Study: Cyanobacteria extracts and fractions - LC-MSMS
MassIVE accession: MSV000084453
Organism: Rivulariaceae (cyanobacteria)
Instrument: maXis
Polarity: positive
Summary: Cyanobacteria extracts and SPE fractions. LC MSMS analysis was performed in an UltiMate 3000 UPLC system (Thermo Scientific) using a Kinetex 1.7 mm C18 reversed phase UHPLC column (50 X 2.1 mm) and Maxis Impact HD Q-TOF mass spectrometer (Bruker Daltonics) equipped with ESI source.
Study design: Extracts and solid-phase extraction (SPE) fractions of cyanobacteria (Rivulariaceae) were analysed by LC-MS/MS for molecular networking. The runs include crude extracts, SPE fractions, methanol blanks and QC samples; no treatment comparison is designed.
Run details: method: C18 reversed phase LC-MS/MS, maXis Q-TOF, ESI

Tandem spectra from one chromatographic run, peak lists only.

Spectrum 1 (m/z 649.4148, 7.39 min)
311.283 ... 9; 312.288 ... 2; 480.247 ... 2; 521.251 ... 1; 565.244 ... 13; 566.243 ... 3; 580.268 ... 6; 581.271 ... 1; 621.272 ... 2; 649.415 ... 100

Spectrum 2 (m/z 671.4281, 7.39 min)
223.046 ... 4; 299.047 ... 6; 311.283 ... 9; 350.341 ... 5; 355.060 ... 21; 356.063 ... 6; 424.380 ... 4; 429.084 ... 5; 643.255 ... 4; 671.429 ... 100

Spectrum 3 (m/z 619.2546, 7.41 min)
311.283 ... 5; 477.984 ... 5; 540.004 ... 14; 557.216 ... 5; 558.016 ... 4; 558.223 ... 4; 559.232 ... 3; 617.240 ... 100; 617.460 ... 8; 619.254 ... 60

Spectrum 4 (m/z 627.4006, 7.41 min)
133.059 ... 1; 311.283 ... 8; 312.285 ... 3; 546.256 ... 1; 551.262 ... 1; 606.278 ... 1; 624.034 ... 2; 624.289 ... 6; 625.293 ... 2; 627.401 ... 100

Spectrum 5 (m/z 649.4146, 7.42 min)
311.281 ... 6; 510.484 ... 8; 531.235 ... 6; 550.257 ... 5; 559.234 ... 6; 565.242 ... 14; 580.267 ... 9; 605.276 ... 11; 606.281 ... 5; 649.414 ... 100

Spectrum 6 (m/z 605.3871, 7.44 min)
133.059 ... 1; 311.282 ... 7; 312.286 ... 2; 605.387 ... 100

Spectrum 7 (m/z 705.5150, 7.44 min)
223.045 ... 1; 299.052 ... 1; 355.062 ... 3; 356.063 ... 1; 508.471 ... 2; 509.469 ... 1; 542.440 ... 1; 702.502 ... 1; 703.495 ... 1; 705.515 ... 100

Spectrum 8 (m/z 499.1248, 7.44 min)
225.030 ... 3; 227.024 ... 2; 237.061 ... 7; 238.062 ... 3; 239.059 ... 9; 301.047 ... 2; 343.005 ... 4; 361.016 ... 4; 496.345 ... 2; 499.125 ... 100

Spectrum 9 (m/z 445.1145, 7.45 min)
73.010 ... 43; 147.040 ... 24; 149.020 ... 58; 167.032 ... 47; 225.025 ... 79; 324.974 ... 20; 341.007 ... 54; 342.989 ... 33; 359.019 ... 100; 360.020 ... 30

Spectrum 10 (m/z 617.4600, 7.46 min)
477.986 ... 1; 540.004 ... 2; 558.015 ... 1; 617.460 ... 100

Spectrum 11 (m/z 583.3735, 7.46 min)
311.282 ... 7; 312.286 ... 2; 583.373 ... 100

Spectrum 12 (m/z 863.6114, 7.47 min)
184.052 ... 10; 262.238 ... 2; 300.068 ... 3; 511.482 ... 2; 860.595 ... 3; 861.076 ... 4; 861.515 ... 2; 861.594 ... 4; 862.075 ... 2; 863.611 ... 100

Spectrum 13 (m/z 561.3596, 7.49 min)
296.245 ... 1; 311.283 ... 6; 312.285 ... 2; 559.130 ... 20; 561.360 ... 100

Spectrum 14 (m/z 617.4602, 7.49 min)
331.944 ... 3; 393.963 ... 5; 413.969 ... 3; 415.965 ... 3; 455.981 ... 4; 475.989 ... 6; 477.985 ... 9; 540.003 ... 25; 558.015 ... 8; 617.460 ... 100

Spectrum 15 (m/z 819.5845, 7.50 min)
184.051 ... 6; 284.997 ... 2; 313.262 ... 2; 314.263 ... 2; 356.064 ... 1; 804.580 ... 4; 816.622 ... 2; 817.519 ... 2; 817.602 ... 2; 819.585 ... 100

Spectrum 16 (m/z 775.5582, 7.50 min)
184.054 ... 1; 748.538 ... 1; 772.537 ... 1; 775.558 ... 100

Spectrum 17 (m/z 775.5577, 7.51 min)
184.052 ... 1; 748.540 ... 1; 754.569 ... 1; 772.533 ... 1; 773.530 ... 1; 775.557 ... 100

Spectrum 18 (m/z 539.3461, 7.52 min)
223.046 ... 6; 284.996 ... 6; 299.049 ... 3; 311.283 ... 9; 355.060 ... 20; 356.060 ... 4; 371.091 ... 4; 536.271 ... 10; 537.275 ... 4; 539.346 ... 100

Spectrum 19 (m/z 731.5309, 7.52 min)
729.332 ... 1; 731.531 ... 100

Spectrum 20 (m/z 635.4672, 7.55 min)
131.058 ... 26; 133.074 ... 28; 161.108 ... 32; 173.110 ... 34; 175.125 ... 27; 267.195 ... 29; 285.206 ... 30; 333.231 ... 100; 359.249 ... 28; 635.467 ... 90

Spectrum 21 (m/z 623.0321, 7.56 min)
331.944 ... 8; 393.964 ... 17; 413.969 ... 10; 415.966 ... 11; 455.982 ... 15; 475.988 ... 17; 477.985 ... 33; 540.003 ... 83; 558.015 ... 24; 623.032 ... 100

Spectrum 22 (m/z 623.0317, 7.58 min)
393.962 ... 16; 413.970 ... 10; 415.967 ... 9; 455.984 ... 14; 475.988 ... 14; 477.986 ... 26; 540.004 ... 76; 541.007 ... 7; 558.014 ... 26; 623.031 ... 100

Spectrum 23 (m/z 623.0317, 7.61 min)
393.963 ... 18; 413.970 ... 11; 415.964 ... 12; 455.983 ... 15; 475.989 ... 16; 477.985 ... 30; 540.004 ... 88; 541.007 ... 10; 558.014 ... 28; 623.032 ... 100

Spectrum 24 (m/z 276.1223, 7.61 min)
209.088 ... 26; 229.071 ... 13; 230.095 ... 59; 236.076 ... 11; 237.092 ... 25; 239.101 ... 39; 246.109 ... 98; 251.102 ... 100; 260.109 ... 21; 274.261 ... 41

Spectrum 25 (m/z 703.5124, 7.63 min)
161.068 ... 38; 252.216 ... 27; 280.213 ... 57; 288.239 ... 44; 298.225 ... 100; 299.230 ... 22; 314.260 ... 26; 316.237 ... 73; 552.457 ... 20; 570.470 ... 18

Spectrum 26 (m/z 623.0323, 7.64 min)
393.963 ... 20; 413.970 ... 11; 415.966 ... 13; 455.983 ... 16; 475.989 ... 18; 477.985 ... 31; 540.003 ... 90; 541.006 ... 12; 558.016 ... 30; 623.032 ... 100

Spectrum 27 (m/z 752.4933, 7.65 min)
89.026 ... 1; 133.059 ... 2; 144.052 ... 1; 166.066 ... 1; 177.090 ... 1; 749.535 ... 1; 750.013 ... 1; 750.522 ... 1; 752.492 ... 100

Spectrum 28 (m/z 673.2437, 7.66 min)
577.243 ... 18; 581.193 ... 16; 586.233 ... 100; 587.249 ... 53; 588.239 ... 34; 588.259 ... 35; 637.266 ... 18; 641.217 ... 20; 643.252 ... 16; 673.244 ... 67

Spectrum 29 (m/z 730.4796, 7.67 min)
89.026 ... 1; 133.058 ... 2; 144.051 ... 1; 166.068 ... 1; 177.090 ... 1; 564.499 ... 1; 712.549 ... 1; 728.002 ... 1; 728.505 ... 1; 730.480 ... 100

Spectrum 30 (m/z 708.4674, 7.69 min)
89.026 ... 1; 133.059 ... 2; 144.051 ... 1; 166.067 ... 1; 177.090 ... 1; 188.082 ... 1; 705.502 ... 1; 705.986 ... 1; 706.494 ... 1; 708.466 ... 100

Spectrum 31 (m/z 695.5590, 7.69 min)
89.027 ... 8; 133.059 ... 12; 144.049 ... 9; 161.068 ... 100; 177.090 ... 12; 289.240 ... 16; 311.283 ... 19; 378.293 ... 21; 467.344 ... 54; 468.346 ... 16

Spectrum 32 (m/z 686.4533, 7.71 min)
89.026 ... 1; 133.058 ... 1; 144.051 ... 1; 166.066 ... 1; 177.089 ... 1; 686.452 ... 100

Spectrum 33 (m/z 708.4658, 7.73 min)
89.027 ... 1; 133.058 ... 1; 144.051 ... 1; 166.066 ... 1; 177.090 ... 1; 188.083 ... 1; 510.485 ... 1; 511.489 ... 3; 529.500 ... 1; 708.465 ... 100

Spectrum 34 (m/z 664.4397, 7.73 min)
89.026 ... 1; 133.059 ... 2; 144.051 ... 1; 166.067 ... 1; 177.090 ... 1; 664.439 ... 100

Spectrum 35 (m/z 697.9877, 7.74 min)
664.438 ... 100; 664.940 ... 81; 665.442 ... 32; 665.943 ... 11; 666.445 ... 4; 694.440 ... 8; 694.940 ... 12; 695.445 ... 8

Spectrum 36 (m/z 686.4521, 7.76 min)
89.027 ... 1; 133.058 ... 1; 144.051 ... 1; 166.067 ... 1; 177.091 ... 1; 686.452 ... 100

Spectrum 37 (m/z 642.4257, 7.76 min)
89.026 ... 1; 133.059 ... 2; 144.051 ... 1; 166.067 ... 1; 177.090 ... 1; 642.425 ... 100

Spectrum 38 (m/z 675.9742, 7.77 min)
133.059 ... 4; 642.425 ... 100; 642.927 ... 78; 643.428 ... 40; 643.928 ... 15; 672.426 ... 8; 672.927 ... 16; 673.246 ... 8; 673.424 ... 5; 674.250 ... 4

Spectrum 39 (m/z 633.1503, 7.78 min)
223.046 ... 4; 225.041 ... 2; 286.994 ... 2; 299.050 ... 2; 301.047 ... 3; 355.060 ... 4; 356.061 ... 4; 357.059 ... 8; 358.060 ... 2; 633.150 ... 100

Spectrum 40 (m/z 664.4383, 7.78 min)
133.058 ... 1; 144.050 ... 1; 166.067 ... 1; 177.091 ... 1; 566.289 ... 1; 567.290 ... 1; 593.275 ... 1; 649.300 ... 1; 650.309 ... 1; 664.438 ... 100

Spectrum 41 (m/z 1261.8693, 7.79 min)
1261.869 ... 100

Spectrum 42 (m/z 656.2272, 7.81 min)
223.046 ... 30; 284.996 ... 28; 299.050 ... 27; 355.060 ... 100; 356.060 ... 37; 357.058 ... 20; 359.018 ... 17; 371.092 ... 19; 620.412 ... 25; 620.913 ... 22

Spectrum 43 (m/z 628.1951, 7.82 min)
223.046 ... 46; 225.026 ... 23; 281.038 ... 16; 284.996 ... 35; 299.049 ... 41; 355.060 ... 100; 356.061 ... 35; 357.059 ... 19; 359.019 ... 22; 371.093 ... 19

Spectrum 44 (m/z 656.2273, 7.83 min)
223.046 ... 42; 284.997 ... 32; 299.050 ... 31; 355.060 ... 100; 356.061 ... 33; 371.091 ... 20; 576.384 ... 34; 598.396 ... 38; 620.411 ... 80; 620.911 ... 43

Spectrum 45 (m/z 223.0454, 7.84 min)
169.011 ... 8; 190.980 ... 68; 191.980 ... 9; 192.978 ... 6; 196.955 ... 6; 207.013 ... 75; 208.013 ... 8; 208.992 ... 100; 209.993 ... 12; 210.990 ... 10

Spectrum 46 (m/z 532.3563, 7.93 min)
133.059 ... 1; 144.051 ... 1; 177.091 ... 1; 532.356 ... 100

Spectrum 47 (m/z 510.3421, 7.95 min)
89.026 ... 1; 133.058 ... 1; 144.051 ... 1; 166.067 ... 1; 177.089 ... 1; 510.342 ... 100

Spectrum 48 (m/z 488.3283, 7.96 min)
89.026 ... 1; 133.059 ... 1; 177.090 ... 1; 488.328 ... 100

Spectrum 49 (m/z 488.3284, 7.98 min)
89.026 ... 1; 133.060 ... 1; 166.067 ... 1; 177.089 ... 1; 481.256 ... 1; 488.328 ... 100

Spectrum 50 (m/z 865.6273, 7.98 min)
865.627 ... 100

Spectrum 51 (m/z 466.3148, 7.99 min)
89.026 ... 1; 133.059 ... 1; 177.091 ... 1; 223.045 ... 1; 225.024 ... 1; 299.048 ... 1; 301.048 ... 1; 463.306 ... 1; 463.802 ... 1; 466.314 ... 100

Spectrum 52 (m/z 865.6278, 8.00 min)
865.628 ... 100

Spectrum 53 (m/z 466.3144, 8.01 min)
89.025 ... 2; 133.058 ... 2; 207.014 ... 2; 223.050 ... 4; 224.049 ... 3; 225.025 ... 3; 299.048 ... 5; 300.051 ... 4; 301.044 ... 3; 466.314 ... 100

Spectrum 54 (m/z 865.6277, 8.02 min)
508.507 ... 1; 526.518 ... 1; 865.628 ... 100

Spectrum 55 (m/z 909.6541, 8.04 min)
221.066 ... 2; 239.077 ... 4; 299.049 ... 3; 355.060 ... 5; 356.058 ... 2; 359.017 ... 2; 429.082 ... 5; 430.083 ... 3; 821.598 ... 3; 909.655 ... 100

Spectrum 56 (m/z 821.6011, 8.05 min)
821.601 ... 100

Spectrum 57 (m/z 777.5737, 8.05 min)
777.574 ... 100

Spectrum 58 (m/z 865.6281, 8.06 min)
184.052 ... 1; 508.509 ... 1; 509.508 ... 1; 526.519 ... 1; 777.575 ... 2; 778.580 ... 1; 863.605 ... 1; 865.628 ... 100

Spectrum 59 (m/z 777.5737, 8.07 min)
777.574 ... 100

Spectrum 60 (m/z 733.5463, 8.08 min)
733.546 ... 100

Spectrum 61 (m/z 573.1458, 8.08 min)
223.046 ... 3; 237.062 ... 6; 238.065 ... 3; 239.061 ... 6; 283.035 ... 2; 299.049 ... 4; 300.050 ... 3; 301.047 ... 6; 357.058 ... 6; 573.145 ... 100

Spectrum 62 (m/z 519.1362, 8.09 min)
147.040 ... 15; 149.020 ... 34; 167.032 ... 28; 225.026 ... 13; 281.037 ... 42; 299.049 ... 100; 300.049 ... 27; 301.047 ... 14; 326.955 ... 12; 344.966 ... 23

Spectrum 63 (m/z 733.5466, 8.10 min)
733.547 ... 100

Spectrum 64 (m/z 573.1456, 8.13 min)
223.046 ... 5; 225.036 ... 5; 237.064 ... 11; 238.065 ... 5; 239.062 ... 8; 299.049 ... 5; 301.049 ... 7; 357.059 ... 9; 570.374 ... 8; 573.145 ... 100

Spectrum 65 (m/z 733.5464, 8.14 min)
252.217 ... 4; 280.214 ... 7; 288.240 ... 4; 298.226 ... 10; 300.277 ... 3; 316.237 ... 9; 342.291 ... 3; 598.502 ... 3; 731.470 ... 4; 733.547 ... 100

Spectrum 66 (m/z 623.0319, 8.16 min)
393.962 ... 20; 413.970 ... 9; 415.967 ... 10; 455.982 ... 14; 475.989 ... 15; 477.986 ... 28; 540.004 ... 86; 541.005 ... 8; 558.015 ... 30; 623.032 ... 100

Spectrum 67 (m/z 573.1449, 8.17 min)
237.063 ... 7; 238.063 ... 7; 239.058 ... 7; 252.217 ... 4; 283.036 ... 5; 298.225 ... 7; 299.051 ... 4; 301.047 ... 10; 357.060 ... 7; 573.146 ... 100

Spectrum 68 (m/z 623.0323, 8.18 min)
331.944 ... 9; 393.963 ... 17; 413.970 ... 11; 415.966 ... 10; 455.982 ... 15; 475.989 ... 17; 477.984 ... 27; 540.004 ... 81; 558.015 ... 23; 623.032 ... 100

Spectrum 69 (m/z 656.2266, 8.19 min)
331.082 ... 18; 355.063 ... 29; 359.013 ... 14; 423.359 ... 30; 424.364 ... 15; 652.513 ... 17; 653.208 ... 34; 653.516 ... 63; 654.213 ... 18; 654.494 ... 100

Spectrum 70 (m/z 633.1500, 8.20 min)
223.047 ... 5; 272.244 ... 6; 299.047 ... 4; 322.264 ... 8; 340.271 ... 9; 355.060 ... 8; 356.058 ... 5; 357.058 ... 13; 612.519 ... 6; 633.150 ... 100

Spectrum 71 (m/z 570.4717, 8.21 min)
236.221 ... 24; 237.062 ... 27; 252.217 ... 61; 270.228 ... 19; 280.213 ... 71; 288.240 ... 35; 298.225 ... 100; 299.049 ... 26; 299.229 ... 19; 316.236 ... 61

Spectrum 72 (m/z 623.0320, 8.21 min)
393.963 ... 16; 413.971 ... 13; 415.967 ... 9; 455.981 ... 15; 475.988 ... 18; 477.985 ... 30; 540.004 ... 81; 541.008 ... 9; 558.015 ... 26; 623.031 ... 100

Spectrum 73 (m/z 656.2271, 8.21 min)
347.111 ... 11; 355.059 ... 21; 356.061 ... 15; 357.059 ... 10; 359.023 ... 19; 592.458 ... 31; 640.460 ... 14; 652.512 ... 28; 653.517 ... 100; 654.504 ... 42

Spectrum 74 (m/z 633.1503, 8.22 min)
102.023 ... 10; 272.244 ... 9; 322.261 ... 10; 340.273 ... 12; 355.059 ... 7; 357.059 ... 10; 358.288 ... 8; 594.512 ... 8; 612.523 ... 7; 633.151 ... 100

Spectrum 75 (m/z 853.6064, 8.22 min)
184.051 ... 33; 185.054 ... 2; 355.056 ... 2; 592.447 ... 1; 629.477 ... 2; 832.613 ... 1; 850.539 ... 1; 851.466 ... 2; 851.531 ... 1; 853.605 ... 100

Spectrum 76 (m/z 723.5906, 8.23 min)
109.071 ... 7; 123.088 ... 6; 143.056 ... 5; 161.068 ... 100; 162.071 ... 7; 289.239 ... 14; 378.292 ... 25; 379.294 ... 7; 467.343 ... 65; 468.347 ... 21

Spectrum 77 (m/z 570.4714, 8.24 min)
236.221 ... 28; 252.216 ... 40; 254.231 ... 13; 280.213 ... 59; 281.207 ... 13; 288.240 ... 16; 298.224 ... 100; 299.228 ... 18; 316.237 ... 81; 317.240 ... 16

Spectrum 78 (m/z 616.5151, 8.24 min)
84.010 ... 27; 102.023 ... 53; 114.025 ... 25; 272.244 ... 62; 308.247 ... 83; 326.258 ... 100; 327.262 ... 23; 344.269 ... 43; 580.494 ... 53; 598.504 ... 52

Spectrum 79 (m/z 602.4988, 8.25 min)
88.006 ... 37; 272.244 ... 100; 294.230 ... 86; 295.219 ... 33; 312.241 ... 77; 313.245 ... 19; 348.265 ... 22; 566.477 ... 81; 567.480 ... 35; 584.487 ... 47

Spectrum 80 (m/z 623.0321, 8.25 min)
393.962 ... 16; 413.971 ... 11; 415.965 ... 11; 455.983 ... 18; 475.990 ... 18; 477.985 ... 33; 540.004 ... 86; 541.007 ... 10; 558.015 ... 26; 623.031 ... 100

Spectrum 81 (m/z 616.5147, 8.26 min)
84.010 ... 32; 102.024 ... 62; 114.025 ... 22; 272.243 ... 58; 308.246 ... 72; 326.258 ... 100; 327.261 ... 19; 344.270 ... 41; 580.492 ... 44; 598.503 ... 46

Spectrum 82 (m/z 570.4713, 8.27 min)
236.221 ... 24; 237.063 ... 11; 252.216 ... 26; 254.232 ... 10; 280.213 ... 57; 281.199 ... 13; 298.225 ... 100; 299.229 ... 23; 316.237 ... 88; 317.240 ... 18

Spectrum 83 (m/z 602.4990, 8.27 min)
272.243 ... 19; 292.250 ... 27; 294.231 ... 10; 296.245 ... 16; 310.262 ... 100; 311.267 ... 19; 312.242 ... 11; 564.497 ... 33; 565.501 ... 13; 582.507 ... 25

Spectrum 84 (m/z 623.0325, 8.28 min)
331.943 ... 9; 393.962 ... 16; 413.971 ... 11; 415.966 ... 11; 455.985 ... 13; 475.989 ... 16; 477.985 ... 31; 540.003 ... 79; 558.014 ... 25; 623.031 ... 100

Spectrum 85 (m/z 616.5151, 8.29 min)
84.010 ... 33; 102.024 ... 70; 114.025 ... 31; 272.244 ... 60; 308.246 ... 70; 310.261 ... 63; 326.258 ... 100; 344.269 ... 42; 580.492 ... 47; 598.506 ... 42

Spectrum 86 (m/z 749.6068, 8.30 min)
123.089 ... 6; 143.055 ... 6; 161.068 ... 100; 162.070 ... 6; 289.240 ... 14; 378.291 ... 25; 379.295 ... 7; 449.331 ... 5; 467.343 ... 72; 468.348 ... 25

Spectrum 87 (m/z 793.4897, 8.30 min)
321.157 ... 2; 349.190 ... 14; 350.191 ... 3; 467.271 ... 4; 489.242 ... 12; 490.246 ... 4; 511.307 ... 2; 622.500 ... 5; 623.507 ... 2; 793.489 ... 100

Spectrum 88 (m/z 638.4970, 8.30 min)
164.897 ... 5; 552.265 ... 4; 605.403 ... 38; 606.403 ... 14; 607.414 ... 5; 635.150 ... 30; 636.149 ... 21; 636.423 ... 8; 636.516 ... 20; 638.498 ... 100

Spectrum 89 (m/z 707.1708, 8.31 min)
223.046 ... 3; 299.051 ... 3; 301.047 ... 3; 355.061 ... 6; 356.061 ... 5; 357.059 ... 8; 359.019 ... 2; 361.017 ... 3; 431.080 ... 2; 707.171 ... 100

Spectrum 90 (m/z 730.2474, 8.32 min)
223.045 ... 36; 299.047 ... 26; 341.009 ... 23; 355.059 ... 100; 356.061 ... 28; 359.019 ... 54; 360.018 ... 21; 371.092 ... 29; 429.082 ... 29; 467.096 ... 22

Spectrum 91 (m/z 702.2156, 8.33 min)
223.046 ... 40; 225.026 ... 16; 284.996 ... 27; 299.049 ... 40; 355.060 ... 100; 356.061 ... 34; 357.059 ... 19; 359.019 ... 38; 371.092 ... 25; 429.083 ... 24

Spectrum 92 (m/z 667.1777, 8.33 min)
149.020 ... 20; 225.025 ... 27; 239.078 ... 25; 284.996 ... 19; 341.008 ... 42; 355.061 ... 33; 359.019 ... 100; 360.020 ... 33; 361.017 ... 17; 429.083 ... 29

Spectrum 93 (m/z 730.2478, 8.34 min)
223.045 ... 38; 299.049 ... 25; 355.061 ... 100; 356.061 ... 39; 357.060 ... 24; 359.019 ... 62; 360.020 ... 31; 371.092 ... 30; 429.083 ... 41; 430.082 ... 25

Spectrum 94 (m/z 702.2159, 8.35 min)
223.046 ... 39; 284.996 ... 25; 299.050 ... 40; 341.008 ... 19; 355.061 ... 100; 356.061 ... 36; 357.059 ... 18; 359.020 ... 39; 371.093 ... 25; 429.083 ... 23

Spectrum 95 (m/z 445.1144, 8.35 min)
73.010 ... 22; 147.040 ... 28; 149.020 ... 56; 167.032 ... 50; 225.025 ... 55; 324.976 ... 21; 341.007 ... 49; 342.991 ... 22; 359.019 ... 100; 360.020 ... 33

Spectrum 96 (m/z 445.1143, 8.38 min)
73.011 ... 29; 147.040 ... 33; 149.019 ... 71; 167.032 ... 60; 225.025 ... 67; 324.975 ... 26; 341.007 ... 48; 342.990 ... 28; 359.019 ... 100; 360.020 ... 34

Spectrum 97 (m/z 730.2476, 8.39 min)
149.019 ... 19; 223.045 ... 23; 225.025 ... 21; 284.998 ... 25; 299.050 ... 24; 355.060 ... 100; 356.060 ... 40; 359.019 ... 47; 371.089 ... 23; 429.083 ... 41

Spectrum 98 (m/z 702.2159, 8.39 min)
223.045 ... 41; 225.025 ... 16; 284.996 ... 28; 299.049 ... 44; 355.060 ... 100; 356.061 ... 34; 357.059 ... 19; 359.019 ... 41; 371.092 ... 24; 429.082 ... 22

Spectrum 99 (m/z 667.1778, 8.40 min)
149.020 ... 20; 167.032 ... 20; 225.025 ... 27; 239.078 ... 27; 284.996 ... 18; 341.008 ... 37; 355.060 ... 28; 359.019 ... 100; 360.019 ... 32; 429.082 ... 28

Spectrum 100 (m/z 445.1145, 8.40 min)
73.011 ... 29; 147.040 ... 23; 149.019 ... 54; 167.032 ... 61; 225.025 ... 70; 324.976 ... 26; 341.008 ... 57; 342.989 ... 23; 359.019 ... 100; 360.021 ... 34

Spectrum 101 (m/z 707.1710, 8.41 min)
223.046 ... 4; 284.996 ... 3; 299.050 ... 4; 355.060 ... 6; 356.062 ... 5; 357.059 ... 8; 359.019 ... 3; 361.018 ... 4; 431.081 ... 3; 707.171 ... 100

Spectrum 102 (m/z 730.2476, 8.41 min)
149.021 ... 37; 223.045 ... 34; 239.078 ... 28; 299.049 ... 26; 355.060 ... 100; 356.061 ... 31; 357.056 ... 26; 359.019 ... 34; 429.082 ... 31; 534.965 ... 28

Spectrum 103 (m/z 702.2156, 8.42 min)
223.046 ... 39; 225.026 ... 16; 284.996 ... 28; 299.049 ... 44; 355.060 ... 100; 356.062 ... 36; 357.059 ... 19; 359.019 ... 41; 371.092 ... 24; 429.082 ... 23

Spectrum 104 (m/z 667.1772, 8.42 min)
149.020 ... 18; 225.025 ... 29; 239.078 ... 25; 284.996 ... 21; 341.007 ... 38; 355.060 ... 29; 359.019 ... 100; 360.020 ... 33; 361.018 ... 18; 429.081 ... 25

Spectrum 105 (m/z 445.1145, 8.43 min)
73.010 ... 21; 147.041 ... 27; 149.020 ... 48; 167.033 ... 53; 225.025 ... 57; 324.976 ... 26; 341.007 ... 49; 342.988 ... 27; 359.020 ... 100; 360.019 ... 31

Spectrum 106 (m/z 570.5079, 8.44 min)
236.220 ... 6; 278.234 ... 23; 296.245 ... 100; 297.248 ... 19; 298.259 ... 7; 314.258 ... 19; 534.487 ... 19; 535.489 ... 6; 552.497 ... 15; 553.499 ... 8

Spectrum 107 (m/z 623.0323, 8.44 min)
331.942 ... 9; 393.963 ... 14; 413.969 ... 12; 415.965 ... 10; 455.984 ... 16; 475.990 ... 18; 477.986 ... 27; 540.004 ... 80; 558.017 ... 26; 623.031 ... 100

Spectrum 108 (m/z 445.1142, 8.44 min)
73.011 ... 26; 147.041 ... 20; 149.020 ... 39; 167.032 ... 33; 225.025 ... 45; 324.978 ... 21; 341.008 ... 42; 342.987 ... 27; 359.020 ... 100; 360.020 ... 36

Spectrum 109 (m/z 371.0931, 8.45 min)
73.011 ... 29; 225.027 ... 22; 266.984 ... 69; 268.964 ... 28; 283.020 ... 23; 284.996 ... 100; 285.997 ... 23; 286.996 ... 15; 299.049 ... 37; 303.006 ... 18

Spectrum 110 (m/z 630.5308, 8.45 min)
102.023 ... 41; 223.046 ... 51; 284.996 ... 47; 299.048 ... 49; 322.262 ... 35; 340.276 ... 52; 355.059 ... 100; 356.061 ... 42; 594.506 ... 40; 612.519 ... 42

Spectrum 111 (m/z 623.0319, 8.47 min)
331.943 ... 12; 393.962 ... 21; 413.969 ... 13; 415.967 ... 12; 455.982 ... 18; 475.989 ... 22; 477.985 ... 32; 540.004 ... 98; 558.014 ... 30; 623.031 ... 100

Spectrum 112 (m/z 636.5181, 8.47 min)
352.246 ... 1; 438.223 ... 2; 633.151 ... 21; 633.449 ... 2; 633.518 ... 3; 634.152 ... 22; 634.428 ... 4; 634.495 ... 3; 634.928 ... 2; 636.518 ... 100

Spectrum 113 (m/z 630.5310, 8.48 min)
223.045 ... 50; 225.030 ... 20; 284.996 ... 47; 299.048 ... 42; 326.257 ... 21; 355.061 ... 100; 356.060 ... 34; 357.057 ... 21; 359.019 ... 27; 594.508 ... 20

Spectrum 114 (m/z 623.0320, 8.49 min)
331.943 ... 10; 393.963 ... 20; 413.970 ... 10; 415.966 ... 13; 455.983 ... 17; 475.989 ... 18; 477.986 ... 32; 540.004 ... 88; 558.015 ... 26; 623.031 ... 100

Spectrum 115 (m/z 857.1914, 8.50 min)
223.046 ... 4; 224.047 ... 2; 299.050 ... 3; 300.049 ... 2; 355.059 ... 4; 356.062 ... 4; 357.059 ... 4; 429.087 ... 2; 431.081 ... 2; 857.190 ... 100

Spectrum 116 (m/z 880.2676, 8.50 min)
223.045 ... 54; 299.050 ... 40; 355.059 ... 100; 356.066 ... 23; 357.061 ... 27; 359.021 ... 45; 371.093 ... 49; 429.083 ... 27; 739.403 ... 40; 877.083 ... 29

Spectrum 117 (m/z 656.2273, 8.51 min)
84.047 ... 12; 98.028 ... 12; 161.069 ... 24; 308.284 ... 13; 355.061 ... 12; 614.441 ... 12; 652.513 ... 46; 653.405 ... 16; 653.519 ... 100; 654.514 ... 26

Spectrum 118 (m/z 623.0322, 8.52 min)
331.944 ... 10; 393.964 ... 22; 413.970 ... 14; 415.966 ... 14; 455.983 ... 20; 475.990 ... 22; 477.986 ... 32; 540.004 ... 94; 558.015 ... 29; 623.031 ... 100
